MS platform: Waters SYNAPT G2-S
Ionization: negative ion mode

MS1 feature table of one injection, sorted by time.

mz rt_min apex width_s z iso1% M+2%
389.178 5.23 3.0e2 7 - - -
295.154 5.23 2.4e2 5 - - -
284.150 5.24 2.2e3 5 1 21 -
174.955 5.24 1.5e3 51 - - -
435.223 5.24 8.9e2 5 - - -
269.139 5.24 5.2e2 7 - - -
423.126 5.24 4.6e2 5 - - -
447.129 5.24 3.1e2 12 - - -
261.097 5.24 3.0e2 12 - - -
399.163 5.24 2.2e2 8 - - -
355.139 5.26 2.1e3 5 1 20 -
429.212 5.26 8.7e2 10 1 21 -
267.121 5.26 2.3e2 7 - - -
245.139 5.28 1.5e3 6 - - -
373.186 5.28 1.2e3 7 - - -
299.186 5.28 2.2e2 7 - - -
356.114 5.28 2.1e2 12 - - -
297.168 5.28 2.0e2 23 - - -
473.146 5.30 2.0e3 6 1 31 -
256.154 5.30 1.3e3 6 - - -
334.132 5.30 9.6e2 8 - - -
270.134 5.30 7.6e2 7 - - -
350.004 5.30 6.3e2 22 - - -
493.132 5.30 4.2e2 7 - - -
475.085 5.30 3.3e2 10 - - -
360.185 5.30 3.1e2 12 - - -
339.107 5.31 1.6e3 6 1 18 -
263.128 5.31 8.2e2 8 - - -
236.092 5.31 5.4e2 21 - - -
459.223 5.31 4.3e2 6 - - -
266.139 5.34 2.2e3 6 1 22 -
431.228 5.34 5.7e2 11 - - -
259.097 5.34 4.9e2 5 - - -
146.961 5.34 2.9e2 11 - - -
316.072 5.36 5.1e2 5 - - -
463.254 5.36 3.5e2 6 - - -
345.153 5.36 3.3e2 8 - - -
142.124 5.36 3.0e2 5 - - -
350.998 5.36 3.0e2 22 - - -
252.070 5.36 2.3e2 4 - - -
157.123 5.38 6.4e2 4 - - -
455.095 5.38 3.5e2 5 - - -
513.187 5.38 3.5e2 4 - - -
171.102 5.38 3.2e2 25 - - -
343.139 5.38 2.8e2 5 - - -
289.162 5.38 2.3e2 10 - - -
267.123 5.38 2.0e2 9 - - -
145.930 5.38 2.0e2 36 - - -
433.113 5.39 2.1e3 5 1 16 -
456.157 5.39 1.1e3 18 - - -
487.063 5.39 2.9e2 5 - - -
299.056 5.39 2.5e2 10 - - -
240.122 5.39 2.4e2 5 - - -
273.076 5.41 2.8e3 6 1 18 -
471.090 5.41 2.0e3 6 1 24 -
191.143 5.41 3.2e2 5 - - -
401.182 5.41 2.1e2 4 - - -
201.112 5.43 3.0e3 5 1 16 -
473.072 5.43 2.9e3 7 1 23 -
237.054 5.43 9.3e2 6 - - -
495.054 5.43 6.3e2 5 - - -
351.037 5.43 4.2e2 4 - - -
195.046 5.43 3.0e2 5 - - -
349.002 5.44 3.3e3 30 - - -
283.050 5.44 1.3e3 5 - - -
297.040 5.44 9.6e2 7 - - -
443.166 5.44 8.3e2 4 - - -
289.066 5.44 7.2e2 5 - - -
137.097 5.44 6.6e2 5 - - -
299.021 5.44 3.0e2 4 - - -
332.190 5.44 3.0e2 4 - - -
457.161 5.44 2.7e2 11 - - -
473.145 5.46 1.8e3 7 1 28 -
439.161 5.46 1.2e3 7 - - -
280.118 5.46 4.3e2 6 - - -
461.142 5.46 3.6e2 6 - - -
289.002 5.46 2.8e2 10 - - -
269.045 5.48 1.6e3 25 1 17 -
527.084 5.48 9.4e2 6 - - -
113.024 5.48 8.5e2 7 - - -
269.139 5.48 7.2e2 6 - - -
439.068 5.48 7.1e2 6 - - -
410.127 5.50 3.3e3 8 1 21 -
387.165 5.50 9.7e2 7 1 29 -
427.198 5.50 3.4e2 9 - - -
285.170 5.50 2.1e2 9 - - -
180.911 5.50 2.1e2 10 - - -
273.171 5.52 7.1e2 6 - - -
199.133 5.52 4.4e2 8 - - -
364.142 5.52 3.4e2 11 - - -
478.112 5.52 2.8e2 7 - - -
267.160 5.52 2.0e2 9 - - -
243.123 5.54 2.6e3 5 1 12 -
265.105 5.54 5.7e2 7 - - -
696.177 5.54 3.2e2 30 - - -
463.088 5.54 2.3e2 21 - - -
459.234 5.56 9.9e2 4 1 23 -
270.134 5.56 7.3e2 4 - - -
577.249 5.56 4.6e2 6 - - -
268.155 5.56 4.5e2 8 - - -
259.096 5.56 4.1e2 4 - - -
598.123 5.56 3.2e2 12 - - -
549.032 5.56 2.3e2 31 - - -
116.035 5.58 1.9e3 5 - - -
453.172 5.58 7.4e2 4 - - -
345.154 5.58 4.7e2 6 - - -
565.029 5.58 3.9e2 7 - - -
187.097 5.58 2.7e2 5 - - -
218.997 5.58 2.2e2 18 - - -
537.126 5.58 2.0e2 6 - - -
260.096 5.59 3.5e3 23 1 15 9
695.182 5.59 5.7e2 14 - - -
565.022 5.59 3.1e2 20 - - -
598.130 5.59 2.9e2 5 - - -
827.166 5.59 2.9e2 14 - - -
397.147 5.61 3.2e3 4 1 20 -
196.097 5.61 1.2e3 4 - - -
447.128 5.61 6.7e2 4 - - -
477.139 5.61 4.5e2 4 - - -
579.114 5.61 3.9e2 17 - - -
501.071 5.61 2.4e2 15 - - -
245.139 5.63 2.0e3 6 1 17 -
459.093 5.63 1.4e3 5 - - -
254.139 5.63 1.3e3 4 - - -
343.118 5.63 1.2e3 4 - - -
166.086 5.63 1.0e3 5 - - -
404.171 5.63 9.2e2 7 - - -
329.027 5.63 7.4e2 16 1 30 -
295.154 5.63 2.2e2 13 - - -
267.066 5.64 2.4e3 6 - - -
431.227 5.64 1.5e3 9 - - -
511.084 5.64 1.3e3 4 1 29 -
260.988 5.64 1.2e3 15 1 16 -
252.042 5.64 1.0e3 6 - - -
212.002 5.64 8.3e2 27 - - -
325.139 5.64 7.4e2 4 - - -
415.190 5.64 5.9e2 12 - - -
299.185 5.64 5.1e2 5 - - -
315.098 5.64 4.5e2 13 - - -
273.076 5.64 4.0e2 10 - - -
290.106 5.64 3.7e2 15 - - -
248.988 5.64 3.7e2 22 - - -
357.154 5.64 2.7e2 8 - - -
541.067 5.64 2.1e2 7 - - -
373.128 5.66 2.4e3 5 1 26 -
175.024 5.66 2.0e3 6 - - -
113.023 5.66 1.3e3 6 - - -
695.176 5.66 8.8e2 11 - - -
234.974 5.66 6.5e2 35 - - -
361.149 5.66 3.6e2 4 - - -
433.113 5.66 2.6e2 6 - - -
528.049 5.66 2.3e2 9 - - -
334.130 5.66 2.2e2 8 - - -
367.177 5.66 2.1e2 15 - - -
135.008 5.68 2.3e3 29 - - -
262.111 5.68 1.9e3 21 1 16 -
543.044 5.68 1.8e3 18 1 25 -
445.244 5.68 9.3e2 5 - - -
273.983 5.68 5.8e2 9 - - -
579.118 5.68 4.8e2 16 - - -
415.185 5.68 4.6e2 10 - - -
404.180 5.68 3.6e2 7 - - -
445.207 5.68 2.5e2 9 - - -
275.067 5.68 2.1e2 23 - - -
557.133 5.71 2.6e3 19 1 30 15
285.133 5.71 2.1e3 5 - - -
479.102 5.71 1.6e3 6 1 23 -
241.144 5.71 7.1e2 5 - - -
427.160 5.71 6.8e2 6 - - -
288.127 5.71 5.6e2 4 - - -
401.145 5.71 5.4e2 8 - - -
445.079 5.71 4.6e2 6 - - -
421.160 5.71 4.5e2 13 - - -
251.129 5.71 3.9e2 6 - - -
475.088 5.71 2.4e2 11 - - -
346.132 5.71 2.3e2 17 - - -
430.221 5.71 2.1e2 11 - - -
109.029 5.72 3.9e3 29 - - -
463.125 5.72 2.6e3 8 1 27 -
371.134 5.72 9.7e2 3 - - -
266.101 5.72 9.3e2 5 - - -
203.082 5.72 7.0e2 14 - - -
385.150 5.72 6.1e2 5 - - -
395.170 5.72 5.3e2 7 - - -
328.071 5.72 5.3e2 6 - - -
389.181 5.72 4.7e2 7 - - -
431.189 5.72 4.6e2 15 - - -
554.108 5.72 4.3e2 3 - - -
360.112 5.72 3.9e2 10 - - -
337.014 5.72 3.2e2 8 - - -
455.155 5.72 2.7e2 5 - - -
393.162 5.72 2.5e2 5 - - -
378.160 5.72 2.2e2 9 - - -
421.208 5.74 3.7e3 4 - - -
439.164 5.74 2.3e3 3 1 15 -
222.077 5.74 1.1e3 3 - - -
473.108 5.74 9.9e2 3 - - -
827.170 5.74 4.4e2 9 - - -
409.178 5.74 3.9e2 5 - - -
234.972 5.74 2.3e2 5 - - -
333.638 5.74 2.3e2 7 - - -
365.033 5.76 2.5e3 11 1 20 -
429.213 5.76 2.2e3 5 1 23 -
443.191 5.76 1.6e3 4 - - -
373.149 5.76 1.5e3 4 - - -
459.226 5.76 1.2e3 4 - - -
285.076 5.76 8.3e2 7 1 25 -
452.956 5.76 5.8e2 8 - - -
243.124 5.76 4.4e2 6 - - -
270.170 5.76 3.5e2 13 - - -
245.012 5.76 3.1e2 22 - - -
333.588 5.76 2.9e2 7 - - -
136.012 5.76 2.8e2 19 - - -
367.045 5.76 2.4e2 15 - - -
363.166 5.78 2.0e3 6 - - -
359.171 5.78 2.0e3 4 - - -
287.186 5.78 1.3e3 4 - - -
257.081 5.78 9.4e2 6 - - -
367.014 5.78 8.2e2 13 - - -
195.045 5.78 7.4e2 15 - - -
225.054 5.78 7.2e2 12 - - -
208.052 5.78 6.0e2 7 - - -
193.035 5.78 5.2e2 11 - - -
509.015 5.78 4.4e2 13 - - -
271.060 5.78 3.6e2 13 - - -
559.121 5.78 2.4e2 17 - - -
333.616 5.78 2.0e2 6 - - -
271.155 5.79 2.0e3 9 - - -
527.049 5.79 1.1e3 25 - - -
223.040 5.79 1.1e3 12 - - -
209.060 5.79 8.7e2 12 - - -
462.964 5.79 6.3e2 11 - - -
301.146 5.79 5.7e2 12 - - -
400.994 5.79 5.4e2 10 - - -
197.060 5.79 4.6e2 5 - - -
295.129 5.79 4.0e2 8 - - -
266.139 5.79 3.3e2 11 - - -
361.187 5.79 3.0e2 5 - - -
333.725 5.79 3.0e2 9 - - -
333.710 5.79 3.0e2 9 - - -
638.136 5.79 2.2e2 5 - - -
689.005 5.81 2.5e3 7 1 34 22
154.022 5.81 2.0e3 31 1 20 -
381.101 5.81 1.8e3 8 1 27 -
432.224 5.81 1.6e3 4 - - -
459.233 5.81 1.4e3 3 - - -
429.176 5.81 1.1e3 4 - - -
224.047 5.81 8.9e2 16 - - -
258.038 5.81 4.6e2 25 - - -
511.051 5.81 3.3e2 11 - - -
461.240 5.81 3.2e2 5 - - -
592.052 5.81 3.0e2 9 - - -
423.166 5.81 2.5e2 17 - - -
167.050 5.81 2.3e2 13 - - -
164.071 5.83 3.3e3 22 1 11 -
269.176 5.83 2.1e3 4 - - -
351.018 5.83 1.5e3 13 1 21 -
179.107 5.83 1.2e3 3 - - -
345.155 5.83 9.2e2 7 - - -
147.045 5.83 8.4e2 19 - - -
236.056 5.83 6.0e2 19 - - -
621.110 5.83 5.9e2 10 1 36 -
291.090 5.83 5.5e2 24 - - -
459.219 5.83 3.9e2 11 - - -
421.233 5.83 3.1e2 6 - - -
421.151 5.83 2.2e2 8 - - -
677.304 5.83 2.0e2 4 - - -
441.181 5.84 2.5e3 5 - - -
245.139 5.84 2.4e3 5 - - -
239.069 5.84 2.1e3 5 - - -
157.123 5.84 1.7e3 6 - - -
463.163 5.84 1.4e3 4 - - -
287.149 5.84 1.3e3 6 - - -
456.147 5.84 6.2e2 7 - - -
301.038 5.84 5.1e2 12 - - -
460.161 5.84 4.3e2 6 - - -
448.202 5.84 4.2e2 7 - - -
162.023 5.84 3.7e2 15 - - -
196.053 5.84 3.4e2 10 - - -
639.158 5.84 2.9e2 6 - - -
333.747 5.84 2.6e2 8 - - -
361.096 5.84 2.6e2 4 - - -
303.145 5.86 1.6e3 4 - - -
477.140 5.86 1.4e3 4 - - -
425.216 5.86 1.1e3 7 - - -
1037.382 5.86 1.1e3 5 - - -
529.065 5.86 9.4e2 23 - - -
547.016 5.86 7.8e2 17 - - -
240.042 5.86 7.6e2 11 - - -
725.349 5.86 6.7e2 5 - - -
417.212 5.86 6.5e2 9 - - -
192.066 5.86 5.7e2 15 - - -
135.044 5.86 4.1e2 7 - - -
469.178 5.86 3.9e2 8 - - -
349.087 5.86 3.5e2 11 - - -
420.229 5.89 2.4e3 7 - - -
503.083 5.89 1.6e3 8 - - -
431.229 5.89 1.4e3 9 - - -
403.197 5.89 1.1e3 5 - - -
227.128 5.89 1.1e3 5 - - -
215.001 5.89 8.8e2 13 - - -
358.133 5.89 8.7e2 8 - - -
397.187 5.89 5.6e2 14 - - -
333.155 5.89 5.5e2 7 - - -
475.089 5.89 5.0e2 5 - - -
458.241 5.89 3.7e2 6 - - -
167.108 5.89 3.5e2 7 - - -
295.155 5.89 3.0e2 11 - - -
287.022 5.89 2.2e2 11 - - -
268.037 5.91 2.8e3 10 - - -
407.174 5.91 2.4e3 5 1 22 -
445.244 5.91 2.3e3 5 - - -
445.207 5.91 1.9e3 5 - - -
284.150 5.91 1.7e3 5 - - -
273.076 5.91 1.4e3 6 - - -
287.106 5.91 1.1e3 9 1 26 -
268.155 5.91 1.0e3 7 - - -
471.090 5.91 9.0e2 7 - - -
318.138 5.91 8.5e2 7 - - -
525.154 5.91 7.3e2 7 - - -
343.212 5.91 5.5e2 9 - - -
376.142 5.91 4.5e2 10 - - -
392.171 5.91 4.4e2 5 - - -
357.004 5.91 4.2e2 8 - - -
255.068 5.91 3.5e2 9 - - -
417.119 5.91 2.0e2 10 - - -
473.109 5.92 3.1e3 4 - - -
439.187 5.92 3.1e3 6 - - -
320.151 5.92 2.0e3 6 - - -
269.044 5.92 1.8e3 7 - - -
387.165 5.92 1.4e3 4 - - -
526.037 5.92 1.3e3 16 - - -
345.156 5.92 1.0e3 6 - - -
427.160 5.92 7.3e2 5 - - -
433.207 5.92 6.4e2 6 - - -
359.020 5.92 5.7e2 12 - - -
425.179 5.92 5.5e2 11 - - -
281.102 5.92 5.1e2 9 - - -
218.979 5.92 5.1e2 13 - - -
637.139 5.92 4.8e2 9 - - -
419.193 5.92 4.5e2 4 - - -
559.112 5.92 4.4e2 12 - - -
225.112 5.92 3.7e2 17 - - -
243.161 5.92 2.7e2 11 - - -
475.162 5.92 2.2e2 6 - - -
303.217 5.94 2.3e3 7 - - -
239.069 5.94 1.4e3 4 - - -
240.124 5.94 9.9e2 4 - - -
183.102 5.94 9.4e2 11 - - -
453.175 5.94 7.3e2 7 - - -
362.165 5.94 7.2e2 11 - - -
397.147 5.94 4.9e2 4 - - -
443.194 5.94 4.7e2 14 - - -
244.997 5.94 4.4e2 9 - - -
405.211 5.94 4.3e2 10 - - -
611.302 5.94 3.5e2 9 - - -
511.055 5.94 3.5e2 9 - - -
463.125 5.96 3.6e3 7 - - -
175.024 5.96 3.5e3 4 - - -
211.043 5.96 3.1e3 10 1 19 12
155.107 5.96 1.6e3 5 - - -
113.024 5.96 1.5e3 4 - - -
291.144 5.96 1.5e3 3 - - -
299.056 5.96 1.4e3 3 - - -
267.123 5.96 1.3e3 5 - - -
359.171 5.96 1.0e3 5 1 36 -
359.134 5.96 6.1e2 5 - - -
577.120 5.96 5.8e2 11 - - -
509.039 5.96 5.4e2 15 - - -
315.180 5.96 4.4e2 5 - - -
321.044 5.96 3.1e2 6 - - -
555.116 5.96 3.0e2 14 - - -
530.067 5.96 2.7e2 13 - - -
325.130 5.96 2.6e2 13 - - -
199.133 5.98 3.8e3 6 - - -
589.113 5.98 1.3e3 4 1 31 -
403.161 5.98 1.2e3 4 - - -
401.182 5.98 1.0e3 5 - - -
497.076 5.98 9.0e2 12 - - -
229.144 5.98 8.4e2 12 - - -
425.182 5.98 8.3e2 4 - - -
313.165 5.98 7.4e2 6 - - -
486.179 5.98 3.8e2 8 - - -
200.986 5.98 3.6e2 12 - - -
121.029 5.98 3.2e2 7 - - -
336.148 5.98 3.0e2 5 - - -
395.029 5.98 2.9e2 9 - - -
363.179 5.98 2.5e2 9 - - -
415.197 5.99 2.6e3 3 - - -
383.044 5.99 1.0e3 8 - - -
413.181 5.99 1.0e3 5 1 28 -
455.189 5.99 8.7e2 9 - - -
269.139 5.99 7.8e2 9 - - -
288.127 5.99 5.4e2 9 - - -
267.159 5.99 5.4e2 5 - - -
362.160 5.99 5.2e2 7 - - -
461.109 5.99 4.3e2 4 - - -
798.146 5.99 3.1e2 4 - - -
198.113 6.01 2.9e3 7 - - -
513.071 6.01 2.0e3 9 1 24 -
